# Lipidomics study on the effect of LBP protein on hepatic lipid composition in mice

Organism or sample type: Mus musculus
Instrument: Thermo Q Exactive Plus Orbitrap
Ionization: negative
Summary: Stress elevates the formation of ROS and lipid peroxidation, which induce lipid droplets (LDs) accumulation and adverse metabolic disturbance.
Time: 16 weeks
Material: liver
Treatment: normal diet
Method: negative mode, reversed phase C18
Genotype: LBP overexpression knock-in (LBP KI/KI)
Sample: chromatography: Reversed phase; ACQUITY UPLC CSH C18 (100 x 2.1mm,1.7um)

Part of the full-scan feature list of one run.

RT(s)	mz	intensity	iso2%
53	779.2027	2.4e6	-
53	769.1735	1.3e6	-
54	1043.3020	4.4e6	39
54	1205.3528	2.7e6	-
54	206.9706	1.9e6	-
54	607.1221	1.7e6	-
54	219.8434	1.6e6	-
54	597.0935	1.6e6	-
54	759.1450	1.5e6	-
54	1169.3758	1.3e6	-
54	1207.3509	1.2e6	-
54	663.9989	1.2e6	-
54	665.9972	1.1e6	-
54	599.0904	1.1e6	-
54	221.8403	9.1e5	-
54	505.9408	7.8e5	-
54	609.1193	5.7e5	-
54	628.0229	4.3e5	-
55	701.1868	1.8e7	38
55	501.9470	3.4e6	-
55	503.9439	2.8e6	-
55	881.2489	2.7e6	41
55	469.0177	2.2e6	-
55	343.8890	1.7e6	-
55	848.1830	1.0e6	-
55	231.9296	8.8e5	-
55	827.2623	7.1e5	-
56	539.1345	6.0e7	31
56	628.1726	2.9e7	6
56	711.2156	2.3e7	8
56	665.2105	1.6e7	8
56	303.9186	9.6e6	56
56	790.2244	8.4e6	14
56	341.8920	5.9e6	-
56	719.1973	5.3e6	29
56	1007.3255	1.7e6	-
56	465.9704	1.6e6	-
56	686.1303	1.3e6	-
56	425.1270	1.2e6	-
56	613.0674	8.6e5	-
